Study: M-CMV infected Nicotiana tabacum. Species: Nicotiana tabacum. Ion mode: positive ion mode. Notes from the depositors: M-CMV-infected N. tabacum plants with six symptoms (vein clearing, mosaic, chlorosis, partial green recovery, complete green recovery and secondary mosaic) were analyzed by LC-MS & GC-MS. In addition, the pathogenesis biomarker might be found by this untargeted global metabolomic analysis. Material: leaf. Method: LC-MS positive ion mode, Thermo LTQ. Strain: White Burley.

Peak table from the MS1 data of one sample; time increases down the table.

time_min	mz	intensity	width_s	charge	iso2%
1.34	178.1	1.3e4	8	-	-
1.34	292.1	1.2e4	3	-	-
1.34	314.9	1.1e4	2	-	-
1.34	176.1	1.0e4	3	-	-
1.34	229.2	9.7e3	3	-	-
1.35	459.4	1.8e4	3	1	-
1.35	461.3	1.6e4	1	-	-
1.35	249.2	1.6e4	3	-	-
1.35	312.2	1.2e4	2	-	-
1.35	509.1	1.0e4	2	1	-
1.35	269.3	9.4e3	2	-	-
1.35	460.8	8.8e3	4	-	-
1.35	416.0	4.3e4	2	1	-
1.35	208.1	2.6e4	3	-	-
1.35	121.1	2.4e4	2	-	-
1.35	463.8	1.9e4	2	-	-
1.35	270.2	1.8e4	4	-	-
1.35	477.2	1.4e4	2	-	-
1.35	377.2	1.3e4	2	-	-
1.35	272.2	9.9e3	4	-	-
1.35	478.2	9.0e3	2	1	-
1.35	347.1	9.0e3	5	-	-
1.36	377.9	4.2e4	2	1	-
1.36	794.0	2.1e4	1	1	-
1.36	366.3	1.9e4	1	-	-
1.36	800.8	1.8e4	4	-	-
1.36	82.8	1.7e4	13	-	-
1.36	318.2	1.7e4	1	-	-
1.36	319.2	1.5e4	1	-	-
1.36	232.1	1.4e4	2	-	-
1.36	470.2	1.1e4	1	1	-
1.36	348.2	9.5e3	5	-	-
1.37	96.2	4.6e4	5	-	-
1.37	357.3	2.4e4	1	-	-
1.37	359.2	2.1e4	2	-	-
1.37	363.0	2.1e4	2	-	-
1.37	374.0	1.5e4	3	-	-
1.37	790.1	1.5e4	2	-	-
1.37	317.1	1.4e4	2	-	-
1.37	464.3	1.3e4	3	1	-
1.37	358.3	1.1e4	2	-	-
1.37	375.1	2.1e4	2	-	-
1.37	343.1	1.1e4	2	-	-
1.38	190.1	3.3e4	2	-	-
1.38	430.0	1.8e4	2	1	-
1.38	425.5	1.1e4	2	-	-
1.39	267.2	4.7e4	3	-	-
1.39	307.3	2.4e4	4	-	-
1.39	177.1	2.4e4	2	-	-
1.39	113.1	2.2e4	2	-	-
1.39	303.5	2.2e4	3	-	-
1.39	262.1	1.5e4	2	-	-
1.39	429.1	1.3e4	3	-	-
1.39	551.0	1.1e4	1	-	-
1.39	344.1	1.0e4	2	-	-
1.39	267.0	2.5e4	3	-	-
1.39	305.2	1.7e4	8	-	-
1.39	613.4	1.2e4	3	1	-
1.40	441.0	4.5e4	2	1	-
1.40	248.1	1.6e4	3	-	-
1.40	156.1	1.1e4	3	-	-
1.41	263.2	2.5e4	2	-	-
1.41	174.1	1.7e4	6	-	-
1.41	260.3	1.7e4	3	-	-
1.41	324.3	1.4e4	2	-	-
1.41	330.2	4.4e4	2	1	-
1.41	261.3	3.4e4	3	-	-
1.41	281.1	1.1e4	7	-	-
1.41	282.0	8.6e3	4	-	-
1.42	119.0	4.7e4	2	-	-
1.42	391.1	2.1e4	9	-	-
1.42	267.9	1.5e4	2	-	-
1.42	219.2	1.3e4	3	-	-
1.42	396.0	1.1e4	2	1	24
1.43	141.1	1.9e4	3	-	-
1.43	395.4	1.2e4	4	-	-
1.43	314.2	1.1e4	2	-	-
1.43	337.2	8.5e3	3	-	-
1.44	192.1	2.3e4	5	-	-
1.44	221.1	1.4e4	3	-	-
1.44	298.1	1.2e4	4	-	-
1.44	105.1	1.2e4	10	-	-
1.44	209.2	1.1e4	4	-	-
1.44	242.2	9.9e3	6	-	-
1.44	226.1	1.9e4	3	-	-
1.44	300.1	1.7e4	2	-	-
1.44	296.1	1.2e4	2	-	-
1.44	230.2	1.0e4	3	-	-
1.44	301.2	1.0e4	5	-	-
1.45	236.1	3.7e4	2	1	-
1.45	286.1	2.6e4	3	-	-
1.45	253.2	1.7e4	4	-	-
1.45	233.1	1.4e4	3	-	-
1.46	188.1	5.0e4	2	-	-
1.46	291.2	2.4e4	2	-	-
1.46	287.0	1.7e4	17	-	-
1.46	253.0	1.4e4	3	-	-
1.46	400.2	1.2e4	2	-	-
1.46	292.2	9.3e3	3	-	-
1.46	263.0	5.1e4	2	1	-
